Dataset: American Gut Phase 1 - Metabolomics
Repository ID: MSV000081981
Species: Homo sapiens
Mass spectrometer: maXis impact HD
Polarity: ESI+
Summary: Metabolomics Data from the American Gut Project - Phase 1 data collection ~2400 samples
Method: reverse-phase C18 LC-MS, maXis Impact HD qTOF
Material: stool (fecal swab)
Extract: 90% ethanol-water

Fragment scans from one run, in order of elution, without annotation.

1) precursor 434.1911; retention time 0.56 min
434.1888	100
432.1571	8
416.1795	7
393.1687	9
392.1718	6
363.7920	6
363.1534	4
338.1420	5
337.1368	5
323.1586	5
289.1704	5
246.9201	5
240.0959	5
235.0625	6
225.9914	5
220.0525	4
208.0966	6
201.0696	6
200.1442	6
169.0964	13
127.0882	6
111.0457	5

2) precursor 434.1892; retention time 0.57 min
434.1899	100
432.1513	5
432.1135	4
416.1620	10
387.1122	4
333.1388	4
325.1546	4
300.0742	5
281.1469	5
273.1122	4
272.1513	7
257.1962	8
252.0825	8
201.0721	8
169.0948	18
150.0082	4
146.1731	4
136.0760	4
136.0176	4
127.0857	12
121.0664	8
111.0419	4

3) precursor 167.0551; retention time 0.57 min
167.0569	100
162.0067	10
158.0139	8
151.0961	15
143.9970	8
142.9993	4
135.0927	4
125.9829	11
125.9670	9
124.0543	14
123.0619	7
120.0785	23
120.0466	6
116.0283	8
110.9758	4
84.9602	23

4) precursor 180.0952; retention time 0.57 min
163.0869	47
163.0411	88
162.0885	100
139.0639	49
136.0717	55
134.0590	53
133.0497	65
132.9598	57
110.0606	63
99.0512	78

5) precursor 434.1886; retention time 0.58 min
434.1895	100
432.1371	4
416.1538	7
397.1519	3
393.1680	3
392.1745	6
389.1720	4
356.1389	3
326.7781	4
273.0906	3
258.9685	3
249.0922	5
240.1659	3
201.0701	7
186.1167	3
171.1089	3
159.0603	6
137.0978	4
130.0896	3
127.0855	10
127.0394	3
102.0624	4

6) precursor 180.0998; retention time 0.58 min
180.1002	100
178.0996	10
167.9847	9
157.0266	6
156.9700	5
150.0468	5
143.0657	6
139.9606	6
136.0735	12
135.0951	6
134.9546	7
133.0555	9
122.0599	8
121.0762	5
117.9640	5
110.0334	6

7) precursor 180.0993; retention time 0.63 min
180.1008	100
177.0368	6
157.9748	7
156.9733	5
145.0853	5
144.9825	4
137.9636	4
136.0782	4
134.9546	5
125.0207	5
112.0857	5
95.9739	8
81.0713	5

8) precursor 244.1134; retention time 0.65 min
232.9646	39
232.0433	34
225.0688	33
204.0286	34
198.1062	32
186.1121	38
184.0675	46
169.0903	34
169.0534	78
167.0835	51
166.0839	100
165.1016	83
158.0913	46
154.0486	58
142.1290	45
136.0348	36
132.9576	36
130.0916	41
120.0828	87
109.8995	62
90.9471	34
87.0430	41

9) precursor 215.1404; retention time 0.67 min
215.1391	100
213.0289	7
202.0355	6
196.0714	7
196.0562	6
179.0660	7
178.0882	5
168.1355	5
151.9317	4
131.9546	4
130.0486	5
124.0728	5
119.0072	5
116.1561	7
116.0702	95
102.0945	5
84.9581	5

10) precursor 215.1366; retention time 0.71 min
179.1097	12
177.0086	8
172.9590	7
170.0757	7
170.0265	11
169.0927	6
168.1171	14
160.0993	7
139.0516	7
131.9524	5
129.1013	9
123.0448	8
118.0840	9
116.0702	100
100.0745	8

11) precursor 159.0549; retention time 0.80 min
140.0691	13
133.0133	5
125.0017	24
114.9713	7
113.1086	5
113.0292	10
100.0751	100
76.9994	6

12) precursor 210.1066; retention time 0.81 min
203.0479	6
195.1216	32
193.0518	7
191.0928	19
191.0576	6
177.1165	11
164.0973	13
163.0955	100
158.9302	8
145.0352	9
133.0807	7
131.0691	7
124.0734	8
110.0592	9
103.0773	8
103.0371	47
102.9630	8
100.0748	6
89.0577	36
87.0451	60
77.0580	16
75.0453	8
